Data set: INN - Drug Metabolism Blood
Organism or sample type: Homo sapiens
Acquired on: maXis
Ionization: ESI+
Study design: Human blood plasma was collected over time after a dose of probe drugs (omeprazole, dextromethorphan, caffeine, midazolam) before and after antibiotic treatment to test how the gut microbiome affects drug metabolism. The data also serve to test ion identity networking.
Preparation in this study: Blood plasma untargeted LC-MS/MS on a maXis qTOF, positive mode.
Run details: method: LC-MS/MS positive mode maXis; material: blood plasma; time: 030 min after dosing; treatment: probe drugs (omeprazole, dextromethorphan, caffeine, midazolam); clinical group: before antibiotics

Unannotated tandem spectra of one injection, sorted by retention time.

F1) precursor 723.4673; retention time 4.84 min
Mass: 118.0939; 147.1036; 164.0931; 186.1243; 189.1375; 216.1325; 281.1875; 409.8269; 432.7889; 456.6859; 553.7833; 555.3658; 623.4857; 630.7994; 650.4205; 685.9265; 720.3866; 723.4726
height: 10; 9; 11; 9; 10; 10; 9; 9; 9; 10; 10; 15; 13; 10; 12; 9; 9; 100

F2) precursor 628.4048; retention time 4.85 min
Mass: 139.0322; 160.9935; 186.1063; 230.9451; 258.8550; 259.1730; 285.8082; 336.3017; 408.8217; 433.3677; 435.3036; 470.2607; 476.3362; 511.2478; 592.8655; 625.9415; 626.4716; 628.4083
height: 8; 9; 9; 7; 7; 10; 9; 8; 8; 7; 10; 12; 7; 8; 7; 11; 11; 100

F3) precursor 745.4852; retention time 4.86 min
Mass: 184.0773; 189.1463; 204.0895; 262.0927; 422.6544; 437.2729; 489.2619; 498.3097; 508.2900; 550.2217; 690.4026; 732.2731; 742.1475; 742.4884; 742.9875; 743.5775; 743.9449; 745.4863
height: 23; 18; 12; 17; 11; 13; 12; 12; 13; 10; 10; 10; 17; 11; 13; 21; 18; 100

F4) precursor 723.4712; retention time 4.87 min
Mass: 87.0448; 103.0754; 133.0895; 146.0910; 147.1033; 159.1419; 353.0431; 389.2254; 411.7567; 493.1875; 499.1696; 536.2975; 605.3488; 664.1323; 694.0395; 709.2193; 721.3928; 723.4681
height: 7; 13; 7; 8; 13; 7; 9; 9; 9; 8; 7; 9; 7; 8; 7; 8; 7; 100

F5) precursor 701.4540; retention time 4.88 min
Mass: 125.0923; 133.0878; 185.0808; 205.1397; 274.1398; 304.0804; 353.2785; 356.8637; 400.2326; 519.3108; 580.8345; 613.3895; 636.5757; 644.0068; 667.1912; 684.3972; 699.4383; 701.4518
height: 10; 13; 10; 17; 11; 12; 12; 10; 11; 11; 11; 12; 10; 11; 11; 11; 16; 100

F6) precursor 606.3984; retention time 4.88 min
Mass: 87.0822; 101.0961; 103.0803; 121.1005; 134.0147; 167.0716; 184.0768; 203.1651; 244.1777; 272.2502; 321.2404; 341.2529; 376.3292; 464.6572; 467.3239; 567.4059; 603.3812; 606.3979
height: 7; 6; 7; 7; 6; 6; 8; 6; 7; 6; 6; 6; 6; 7; 6; 9; 6; 100

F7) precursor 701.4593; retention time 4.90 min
Mass: 205.1338; 230.1512; 245.1599; 259.1689; 265.1897; 359.0211; 375.9972; 399.2731; 405.2375; 417.2489; 425.1919; 441.0085; 443.3004; 490.8983; 492.2955; 639.6083; 699.4573; 701.4551
height: 7; 7; 11; 8; 7; 6; 6; 7; 6; 7; 7; 6; 6; 8; 6; 9; 7; 100

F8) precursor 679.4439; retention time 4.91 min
Mass: 133.0907; 148.1149; 173.1222; 306.1430; 354.2798; 369.2399; 369.7429; 439.3329; 465.2820; 505.2774; 572.1469; 609.5455; 636.4515; 675.7529; 676.4377; 677.3817; 677.4554; 679.4474
height: 10; 9; 8; 8; 9; 9; 8; 8; 8; 9; 8; 9; 8; 14; 8; 8; 12; 100

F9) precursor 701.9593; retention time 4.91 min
Mass: 157.0179; 191.1007; 213.1280; 240.1493; 249.7959; 267.1539; 283.1992; 288.1949; 536.3152; 564.7748; 631.2697; 631.5867; 644.0091; 657.1198; 699.7715; 700.3602; 700.4402; 701.9575
height: 9; 6; 9; 8; 7; 8; 7; 8; 8; 7; 6; 7; 8; 9; 9; 6; 9; 100

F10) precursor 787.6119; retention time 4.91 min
Mass: 125.0006; 184.0745; 185.0763; 186.0822; 215.1412; 329.2687; 414.8194; 435.2690; 450.9973; 515.9829; 684.1513; 787.6032
height: 6; 100; 6; 2; 2; 2; 2; 2; 2; 2; 2; 16

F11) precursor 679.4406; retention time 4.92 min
Mass: 103.0767; 133.0803; 145.1276; 159.1343; 160.1432; 223.0958; 249.0757; 262.1905; 289.1682; 296.6918; 298.2121; 321.2291; 405.3116; 425.2860; 545.0344; 555.6235; 668.4589; 679.4455
height: 9; 6; 7; 7; 8; 8; 6; 13; 6; 7; 6; 9; 6; 6; 7; 8; 6; 100

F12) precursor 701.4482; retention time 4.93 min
Mass: 87.0466; 115.1048; 129.0972; 152.1186; 165.0843; 200.1449; 206.1243; 208.1406; 235.1578; 331.1683; 348.1985; 390.2776; 534.4062; 599.9348; 618.5832; 650.3185; 664.8779; 701.4529
height: 9; 11; 10; 10; 9; 9; 10; 9; 11; 10; 10; 9; 9; 9; 9; 9; 10; 100

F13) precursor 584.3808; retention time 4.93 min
Mass: 115.9553; 123.0800; 143.1019; 145.1226; 309.2696; 328.0813; 337.0832; 382.1326; 437.3389; 440.8401; 483.2758; 503.3209; 511.4113; 548.2256; 582.3597; 582.7042; 582.8657; 584.3826
height: 33; 25; 38; 23; 29; 24; 33; 24; 33; 36; 25; 22; 30; 22; 23; 24; 29; 100

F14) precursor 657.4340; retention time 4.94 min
Mass: 89.0600; 103.0786; 145.1218; 186.1223; 208.1434; 229.9395; 249.1758; 273.2206; 374.2104; 385.2682; 393.2470; 548.0010; 550.3333; 572.9611; 597.3424; 608.0270; 655.4443; 657.4341
height: 13; 12; 11; 11; 16; 10; 12; 11; 11; 11; 10; 14; 10; 11; 11; 12; 12; 100

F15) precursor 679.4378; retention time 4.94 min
Mass: 87.0441; 101.0637; 186.1103; 227.1276; 284.8180; 322.3507; 332.9307; 353.2912; 353.7470; 357.0654; 400.2680; 514.3762; 574.3093; 616.2949; 618.3875; 645.2748; 657.3592; 679.4416
height: 16; 13; 18; 15; 13; 14; 15; 16; 18; 14; 22; 14; 24; 14; 14; 15; 25; 100

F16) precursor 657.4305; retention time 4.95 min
Mass: 133.0863; 189.1505; 225.0825; 259.1718; 263.0142; 277.1437; 284.9534; 335.2494; 381.2428; 401.0699; 419.2623; 451.3376; 526.9857; 581.3394; 620.0834; 636.3624; 655.0983; 657.4318
height: 5; 9; 6; 5; 6; 6; 5; 8; 5; 5; 9; 7; 5; 6; 8; 5; 5; 100

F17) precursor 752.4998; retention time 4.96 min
Mass: 103.0766; 145.0855; 145.1187; 184.0719; 185.0207; 189.1632; 192.1656; 212.0351; 230.1526; 347.2512; 429.6808; 439.9861; 588.4269; 607.3986; 642.9318; 711.4529; 750.1314; 752.4932
height: 22; 9; 9; 8; 10; 16; 15; 10; 9; 8; 8; 12; 10; 12; 9; 10; 10; 100

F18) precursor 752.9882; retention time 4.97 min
Mass: 101.0573; 144.9827; 184.0740; 185.0437; 216.8812; 241.1485; 259.1711; 343.8764; 391.7714; 397.2427; 400.3199; 441.2296; 491.3844; 662.7244; 749.4766; 750.4536; 750.5236; 752.9879
height: 13; 14; 16; 14; 12; 13; 14; 12; 12; 13; 12; 16; 18; 12; 18; 16; 21; 100

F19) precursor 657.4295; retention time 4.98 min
Mass: 159.1416; 186.1307; 193.1345; 267.1630; 420.7770; 426.8138; 443.8312; 479.8230; 482.2469; 487.3517; 489.8967; 536.8887; 539.4364; 615.1712; 615.2231; 628.8183; 643.2253; 657.4286
height: 10; 9; 8; 11; 8; 10; 8; 8; 7; 8; 7; 7; 7; 9; 9; 8; 7; 100

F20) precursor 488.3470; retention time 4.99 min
Mass: 109.1018; 139.1147; 147.0690; 159.1089; 167.1076; 181.0542; 195.0422; 206.1219; 217.9867; 265.2209; 292.2272; 305.2542; 333.2878; 349.1982; 445.3687; 466.2654; 485.3249; 488.3412
height: 38; 36; 38; 42; 28; 29; 29; 27; 31; 31; 27; 36; 31; 29; 31; 31; 69; 100

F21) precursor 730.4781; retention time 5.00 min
Mass: 81.0293; 87.0841; 89.0606; 115.1094; 173.1578; 184.0710; 187.1535; 217.0791; 233.0316; 252.1651; 262.0018; 314.0046; 328.9562; 447.2160; 483.4048; 540.7200; 663.5004; 730.4681
height: 10; 10; 10; 13; 10; 15; 8; 8; 10; 12; 8; 10; 9; 11; 8; 8; 10; 100

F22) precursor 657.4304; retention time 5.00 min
Mass: 184.0772; 201.1181; 208.9133; 369.2443; 379.2143; 418.0518; 441.2787; 470.2621; 495.2607; 503.2705; 519.3417; 578.5142; 593.1637; 616.1661; 617.1812; 635.7064; 655.4185; 657.4272
height: 9; 7; 6; 6; 7; 7; 5; 6; 6; 6; 7; 8; 6; 8; 8; 7; 5; 100

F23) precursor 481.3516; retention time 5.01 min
Mass: 151.0392; 171.1400; 189.0083; 279.2345; 307.2629; 337.2387; 339.2552; 347.2062; 349.2408; 369.3438; 397.1643; 419.3539; 423.3539; 447.3485; 479.2707; 479.3395; 479.3844; 481.3522
height: 9; 15; 9; 10; 12; 10; 9; 11; 9; 9; 9; 9; 12; 18; 15; 12; 13; 100

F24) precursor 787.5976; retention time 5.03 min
Mass: 125.0045; 184.0749; 185.0791; 784.5774; 787.6027
height: 2; 100; 4; 3; 15

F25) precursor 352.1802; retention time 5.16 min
Mass: 89.0429; 141.0210; 181.0582; 184.9919; 185.0120; 186.9843; 189.0064; 191.0051; 199.0314; 203.0239; 241.0692; 269.1115; 309.1388; 311.1543; 312.1346; 329.1648; 331.1669; 331.3081
height: 20; 23; 18; 16; 49; 16; 37; 19; 24; 16; 21; 16; 39; 62; 28; 100; 19; 26

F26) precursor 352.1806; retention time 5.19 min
Mass: 77.0075; 141.0181; 148.0899; 170.9952; 174.9899; 183.0671; 185.0099; 189.0064; 199.0305; 203.0257; 213.0407; 273.1169; 309.1036; 311.1487; 313.2964; 329.1595; 331.1490; 331.3047
height: 22; 21; 20; 23; 18; 21; 56; 26; 33; 25; 40; 21; 21; 41; 25; 100; 24; 49

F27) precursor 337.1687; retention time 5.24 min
Mass: 170.9980; 172.9921; 174.9870; 185.0168; 189.0067; 199.0017; 203.0254; 211.0254; 225.0417; 227.0364; 227.0513; 228.0471; 229.0416; 235.0882; 239.0614; 253.0768; 335.1502; 337.1668
height: 13; 9; 10; 10; 23; 8; 10; 7; 15; 7; 8; 6; 10; 7; 17; 9; 17; 100

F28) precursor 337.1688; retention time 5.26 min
Mass: 165.0199; 170.9970; 172.9907; 174.9927; 185.0119; 189.0069; 199.0019; 199.0318; 203.0213; 213.0171; 225.0457; 226.0493; 227.0387; 239.0602; 255.0700; 267.0934; 335.1458; 337.1688
height: 11; 32; 12; 10; 43; 56; 19; 13; 21; 11; 33; 14; 13; 24; 12; 10; 22; 100

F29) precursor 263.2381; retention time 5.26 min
Mass: 80.9480; 81.0702; 95.0849; 107.0864; 123.1171; 135.1181; 147.0743; 147.1161; 161.1323; 167.1426; 181.0900; 223.0407; 245.2249; 246.2371; 263.2405
height: 10; 6; 7; 14; 8; 15; 9; 6; 4; 7; 5; 5; 10; 8; 100

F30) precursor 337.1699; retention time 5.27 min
Mass: 165.0251; 170.9966; 181.0530; 184.9894; 185.0135; 187.0048; 189.0063; 199.0020; 199.0310; 203.0260; 213.0395; 225.0458; 226.0515; 227.0566; 239.0600; 240.0591; 335.1500; 337.1701
height: 8; 20; 21; 9; 15; 9; 24; 13; 9; 9; 8; 17; 12; 11; 16; 9; 18; 100

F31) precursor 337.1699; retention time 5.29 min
Mass: 170.9951; 174.9919; 175.9914; 181.0525; 185.0092; 189.0096; 193.0323; 199.0020; 203.0237; 207.0706; 211.0240; 213.0415; 225.0438; 227.0380; 229.0445; 239.0577; 335.1499; 337.1683
height: 6; 13; 5; 7; 7; 17; 6; 11; 9; 5; 8; 6; 19; 8; 8; 12; 13; 100

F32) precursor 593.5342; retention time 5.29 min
Mass: 136.0756; 152.1493; 172.1182; 279.2350; 295.2025; 299.1375; 391.2116; 394.3341; 421.3455; 478.4519; 504.1074; 549.3104; 561.4894; 575.5239; 576.5317; 590.4324; 591.4214; 593.5318
height: 6; 6; 6; 7; 8; 6; 8; 6; 6; 6; 7; 8; 6; 24; 10; 6; 10; 100

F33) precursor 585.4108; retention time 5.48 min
Mass: 327.2230; 361.2327; 362.2354; 363.2376; 432.7749; 503.2549; 582.3909; 583.2671; 583.3168; 583.3988; 585.4084
height: 6; 100; 17; 4; 2; 3; 3; 5; 3; 12; 69

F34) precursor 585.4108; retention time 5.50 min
Mass: 269.1497; 337.2318; 339.2545; 361.2351; 362.2384; 363.2379; 583.2529; 583.3961; 585.4131
height: 2; 2; 5; 100; 17; 3; 8; 12; 74

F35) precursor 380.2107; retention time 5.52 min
Mass: 141.0000; 174.9875; 185.0128; 189.0046; 191.0084; 199.0282; 200.9986; 203.0272; 255.0947; 335.1472; 337.1732; 339.1843; 340.1936; 341.1782; 342.1815; 357.1991; 358.2013; 359.1954
height: 12; 13; 16; 14; 13; 19; 18; 13; 12; 16; 24; 69; 16; 18; 17; 100; 18; 12

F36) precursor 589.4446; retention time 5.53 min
Mass: 277.2217; 278.2218; 305.2429; 309.2072; 337.2412; 339.2511; 340.2545; 361.2341; 362.2337; 363.2451; 505.2840; 555.4417; 557.4521; 575.4759; 586.4136; 587.4246; 587.5510; 589.4453
height: 3; 3; 3; 3; 3; 24; 6; 12; 13; 3; 3; 3; 5; 4; 22; 33; 55; 100

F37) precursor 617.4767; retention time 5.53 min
Mass: 299.2633; 339.2391; 540.0082; 599.4670; 601.4747; 613.4406; 614.4468; 615.4605; 617.4741
height: 4; 2; 3; 4; 3; 2; 21; 100; 87

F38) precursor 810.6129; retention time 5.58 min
Mass: 184.0750; 185.0786; 808.5645
height: 100; 6; 2

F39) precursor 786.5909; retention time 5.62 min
Mass: 184.0749; 185.0776; 784.5841; 786.5990
height: 100; 6; 6; 36

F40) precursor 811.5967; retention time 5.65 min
Mass: 184.0747; 185.0769; 809.5376; 811.6018
height: 100; 4; 3; 4

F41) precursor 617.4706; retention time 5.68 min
Mass: 82.9421; 263.2388; 281.2452; 282.2527; 299.1384; 299.2607; 335.2189; 337.2353; 339.2540; 535.3126; 540.0069; 577.3337; 579.3456; 614.4481; 615.3118; 615.3851; 615.4615; 617.4747
height: 2; 3; 6; 4; 3; 12; 4; 14; 7; 2; 2; 2; 3; 4; 2; 4; 70; 100

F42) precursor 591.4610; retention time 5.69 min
Mass: 121.1016; 139.1128; 245.2274; 277.2245; 293.2490; 311.2223; 339.2475; 340.2505; 375.3672; 391.3565; 435.3549; 557.4495; 559.4847; 575.4694; 577.4791; 588.5486; 589.4424; 591.4565
height: 10; 8; 6; 5; 7; 5; 9; 6; 7; 8; 10; 10; 15; 9; 17; 17; 18; 100

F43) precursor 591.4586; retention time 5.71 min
Mass: 139.1127; 203.1283; 249.2275; 249.2601; 279.2332; 311.2175; 339.2528; 391.3580; 507.3004; 539.4456; 557.4572; 559.4710; 575.4649; 577.4763; 588.4327; 588.5557; 589.4415; 591.4609
height: 11; 6; 6; 6; 16; 8; 20; 29; 5; 5; 17; 24; 21; 17; 6; 6; 24; 100

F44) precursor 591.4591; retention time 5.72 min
Mass: 155.1098; 203.1299; 245.2348; 263.2434; 279.2334; 339.2522; 341.2626; 391.3632; 403.3588; 405.3802; 541.4551; 557.4619; 559.4757; 575.4604; 577.4827; 588.5625; 589.4410; 591.4620
height: 9; 10; 8; 9; 9; 40; 7; 18; 15; 9; 7; 17; 31; 19; 35; 9; 18; 100

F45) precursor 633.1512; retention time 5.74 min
Mass: 223.0645; 267.0011; 267.1341; 297.0923; 299.0790; 332.1069; 339.1551; 357.0702; 372.1037; 373.1011; 447.1229; 466.3976; 615.4597; 630.0790; 631.3931; 631.4466; 631.4802; 633.1516
height: 6; 6; 6; 7; 9; 9; 7; 7; 8; 8; 5; 6; 8; 5; 18; 12; 11; 100

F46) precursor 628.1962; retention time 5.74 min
Mass: 189.0071; 223.0662; 284.0478; 285.0109; 299.0630; 331.1013; 341.0333; 355.0699; 356.0779; 357.0815; 360.0353; 371.0974; 373.0813; 373.1061; 391.1997; 445.1182; 625.4037; 626.3994
height: 17; 49; 19; 26; 30; 30; 18; 100; 33; 17; 16; 88; 22; 16; 24; 17; 50; 22

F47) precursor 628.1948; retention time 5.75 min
Mass: 143.0910; 223.0657; 281.0486; 282.2849; 299.0692; 331.1051; 341.0234; 343.1010; 355.0676; 356.0730; 371.1061; 373.0999; 389.1877; 393.2048; 429.0969; 445.1293; 579.4102; 625.3969
height: 22; 52; 21; 18; 24; 100; 18; 39; 71; 18; 43; 18; 26; 33; 23; 19; 23; 26

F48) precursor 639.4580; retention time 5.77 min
Mass: 306.1062; 323.1027; 324.0934; 337.1148; 357.2066; 359.2181; 360.2239; 361.2352; 362.2304; 605.2391; 606.2404; 621.4341; 636.4829; 637.1107; 637.1570; 637.3831; 637.4412; 639.4592
height: 2; 6; 2; 2; 2; 7; 3; 11; 2; 4; 2; 2; 5; 2; 4; 2; 10; 100

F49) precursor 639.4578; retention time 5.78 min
Mass: 205.1634; 283.2697; 306.0958; 323.1045; 353.2881; 354.2902; 359.2166; 360.2272; 361.2346; 362.2404; 605.2429; 606.2241; 636.4241; 636.4974; 637.1617; 637.3818; 637.4475; 639.4586
height: 2; 2; 5; 7; 5; 4; 17; 4; 11; 4; 5; 2; 4; 4; 9; 2; 10; 100

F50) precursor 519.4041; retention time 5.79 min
Mass: 219.1315; 237.1483; 239.1633; 240.1680; 279.2389; 303.2282; 304.2313; 377.2683; 391.3577; 409.0431; 469.3994; 477.1427; 501.3895; 503.4193; 505.4242; 517.3228; 517.3917; 519.4021
height: 5; 4; 100; 6; 6; 15; 4; 8; 4; 4; 6; 4; 4; 6; 7; 5; 30; 89

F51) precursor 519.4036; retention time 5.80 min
Mass: 143.0704; 239.1638; 240.1648; 279.2413; 293.2178; 303.2317; 304.2465; 321.2414; 377.2675; 378.2690; 391.3647; 405.3023; 461.3991; 503.4050; 505.4171; 517.3848; 517.4691; 519.4043
height: 4; 99; 19; 4; 7; 27; 6; 5; 9; 4; 5; 4; 4; 10; 6; 19; 5; 100

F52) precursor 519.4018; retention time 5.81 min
Mass: 237.1738; 239.1644; 240.1661; 241.1687; 251.2065; 303.2319; 304.2366; 321.2428; 349.2866; 377.2611; 391.3658; 396.9452; 467.3946; 468.3922; 503.4184; 517.3530; 517.3798; 519.4052
height: 2; 100; 14; 5; 4; 24; 3; 6; 3; 5; 2; 2; 3; 3; 5; 4; 5; 80

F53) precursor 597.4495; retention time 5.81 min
Mass: 203.1266; 279.2331; 389.3487; 391.3569; 403.3612; 405.3791; 419.3487; 435.3486; 541.4559; 559.4739; 560.4751; 561.4926; 577.4858; 578.4872; 579.5026; 594.4800; 595.4356; 597.4534
height: 12; 36; 12; 37; 18; 24; 14; 34; 12; 55; 27; 16; 79; 35; 19; 23; 45; 100

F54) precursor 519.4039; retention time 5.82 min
Mass: 237.1438; 239.1646; 240.1651; 248.2070; 278.2265; 303.2320; 304.2349; 377.2655; 391.3607; 393.3063; 407.3702; 440.2689; 469.4014; 500.1790; 503.4066; 505.4228; 517.3867; 519.4027
height: 4; 100; 12; 3; 3; 27; 6; 4; 5; 3; 4; 3; 5; 3; 6; 7; 24; 96

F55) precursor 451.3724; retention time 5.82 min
Mass: 123.1193; 125.1351; 151.1483; 247.2469; 250.1104; 251.1228; 279.2349; 292.1258; 361.0038; 385.1703; 405.3797; 407.0194; 417.3487; 417.3766; 433.3491; 434.4276; 449.3578; 451.3734
height: 9; 9; 12; 14; 12; 13; 18; 9; 12; 9; 9; 8; 8; 9; 9; 12; 34; 100

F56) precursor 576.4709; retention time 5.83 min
Mass: 109.1046; 139.1124; 181.1292; 277.2128; 279.2309; 283.1043; 309.2405; 389.3466; 389.3814; 403.3567; 521.4366; 539.4559; 557.4544; 558.4611; 559.4738; 560.4863; 573.4526; 574.4656
height: 24; 28; 31; 24; 55; 21; 33; 40; 25; 66; 36; 33; 100; 36; 59; 29; 91; 23

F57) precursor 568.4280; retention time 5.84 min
Mass: 121.1012; 133.1040; 171.1166; 235.1464; 277.2165; 281.2515; 310.3164; 336.2483; 338.2634; 339.2724; 430.3229; 476.3665; 533.4528; 551.4724; 565.4395; 565.5655; 566.3983; 568.4340
height: 10; 10; 22; 14; 12; 16; 26; 11; 22; 11; 10; 24; 9; 18; 10; 23; 17; 100

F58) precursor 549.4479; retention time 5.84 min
Mass: 107.0853; 119.0883; 135.1176; 136.0616; 197.1318; 207.1323; 239.1803; 240.9062; 279.2370; 417.3802; 529.4223; 530.4346; 531.4464; 533.4446; 546.4241; 547.3222; 547.3700; 547.4354
height: 21; 23; 28; 23; 23; 18; 27; 19; 34; 19; 18; 24; 56; 26; 17; 20; 72; 100

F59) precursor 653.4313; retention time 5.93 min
Mass: 170.9979; 271.0780; 287.0785; 303.2464; 323.1767; 371.1756; 373.1861; 374.1898; 375.1823; 376.1937; 389.1836; 391.1996; 392.2007; 393.1948; 394.1947; 395.1947; 651.4147; 653.4262
height: 7; 7; 7; 7; 9; 11; 28; 7; 11; 8; 14; 100; 24; 32; 12; 10; 20; 67

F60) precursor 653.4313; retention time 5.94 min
Mass: 156.9783; 216.0593; 317.2697; 353.1953; 371.1759; 373.1921; 374.1942; 376.1908; 389.1769; 390.1862; 391.1988; 392.2025; 393.1943; 394.2006; 635.4142; 650.4248; 651.4091; 653.4225
height: 8; 6; 7; 6; 18; 21; 6; 10; 13; 6; 100; 28; 46; 9; 8; 6; 6; 62

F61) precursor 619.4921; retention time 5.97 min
Mass: 227.9257; 303.2319; 337.2347; 338.2517; 339.2522; 340.2556; 341.2634; 477.9891; 540.0158; 616.4638; 617.4769; 619.4911
height: 1; 1; 2; 1; 15; 4; 1; 1; 1; 2; 18; 100

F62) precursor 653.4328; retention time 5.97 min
Mass: 173.0075; 213.0449; 287.1365; 371.1725; 373.1849; 374.1855; 375.1932; 389.1840; 391.1175; 391.1973; 392.2038; 393.1949; 394.1964; 395.1882; 436.2947; 619.4288; 651.4161; 653.4310
height: 6; 6; 4; 24; 42; 5; 7; 12; 5; 100; 25; 32; 6; 8; 5; 4; 9; 36

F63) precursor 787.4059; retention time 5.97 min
Mass: 125.0017; 184.0746; 185.0759; 339.2556; 617.4806; 618.4833; 619.4921; 620.4944; 621.4953; 783.5845; 784.5833; 785.6486
height: 3; 100; 3; 8; 5; 5; 43; 27; 7; 2; 5; 5

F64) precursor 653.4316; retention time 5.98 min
Mass: 217.9236; 233.0525; 285.1490; 299.0775; 299.2618; 371.1702; 373.1908; 374.1945; 375.1848; 389.1803; 390.1860; 391.1995; 392.2015; 393.1968; 613.3922; 651.3267; 651.4227; 653.4313
height: 4; 4; 5; 4; 5; 12; 32; 5; 13; 9; 8; 100; 21; 29; 6; 5; 13; 38

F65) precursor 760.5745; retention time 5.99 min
Mass: 184.0742; 185.0803; 339.2573; 361.2424; 493.0980; 619.4785; 620.4738; 641.4597; 642.4995; 643.4289; 652.2749; 758.5686
height: 100; 6; 3; 2; 2; 4; 2; 9; 2; 2; 2; 9

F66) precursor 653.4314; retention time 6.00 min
Mass: 135.0163; 173.0084; 199.0293; 299.2613; 371.1705; 373.1901; 374.1932; 375.1844; 389.1807; 391.2024; 392.1985; 393.1955; 394.1994; 617.4263; 621.4393; 650.5000; 651.4099; 653.4239
height: 5; 5; 6; 5; 12; 25; 23; 13; 7; 100; 13; 25; 7; 5; 6; 8; 8; 34

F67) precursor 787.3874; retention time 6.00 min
Mass: 184.0756; 185.0780; 339.2550; 617.4770; 619.4942; 620.4933; 621.4966; 784.5847; 785.5927
height: 100; 9; 5; 5; 28; 15; 2; 5; 3

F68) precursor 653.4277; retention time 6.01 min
Mass: 205.0150; 298.2814; 354.1692; 365.3270; 371.1750; 373.1891; 374.1917; 375.1839; 389.1834; 391.2010; 392.2003; 393.1962; 395.1870; 446.7107; 620.4414; 650.4415; 651.4273; 653.4281
height: 14; 11; 16; 11; 14; 58; 26; 22; 30; 100; 38; 33; 14; 15; 11; 13; 15; 78

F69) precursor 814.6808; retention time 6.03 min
Mass: 184.0748; 185.0788; 449.3757; 810.5991; 811.6077; 812.6166
height: 100; 6; 3; 11; 5; 11

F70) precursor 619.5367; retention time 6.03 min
Mass: 227.9286; 279.0884; 321.2565; 337.2388; 339.2514; 340.2543; 341.2594; 370.3584; 420.9674; 475.9844; 540.0025; 570.5035; 616.1743; 616.4969; 616.5759; 617.3724; 617.4212; 617.4745
height: 3; 5; 4; 13; 100; 15; 6; 3; 3; 5; 12; 3; 3; 6; 4; 3; 6; 53

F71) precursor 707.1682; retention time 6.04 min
Mass: 223.0667; 283.0565; 298.8556; 318.2208; 356.0764; 357.0657; 369.7979; 371.0997; 372.0991; 373.1018; 379.0498; 395.1685; 439.2003; 663.4518; 671.3531; 703.5752; 704.3174; 707.1670
height: 4; 4; 4; 3; 7; 5; 5; 6; 5; 4; 4; 4; 4; 6; 3; 4; 4; 100

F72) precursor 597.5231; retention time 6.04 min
Mass: 125.0969; 139.1141; 155.1057; 159.9980; 171.1054; 203.1294; 255.2295; 263.2340; 281.2490; 282.2520; 299.2608; 392.3595; 419.3531; 561.4903; 562.5029; 577.4874; 579.4960; 595.4324
height: 29; 35; 23; 23; 34; 23; 27; 26; 30; 24; 44; 25; 27; 87; 59; 25; 100; 55

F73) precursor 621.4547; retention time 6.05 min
Mass: 337.2376; 339.2543; 340.2468; 618.4785; 619.4915; 621.4479
height: 2; 31; 6; 3; 100; 2

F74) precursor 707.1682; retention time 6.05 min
Mass: 223.0660; 225.0629; 285.0143; 299.0875; 300.0660; 357.0657; 371.1031; 372.1037; 373.1046; 374.0973; 375.0958; 376.0947; 431.0848; 447.1172; 663.4602; 703.5453; 705.5527; 707.1707
height: 4; 3; 3; 3; 3; 3; 6; 3; 9; 3; 3; 3; 3; 4; 3; 3; 2; 100
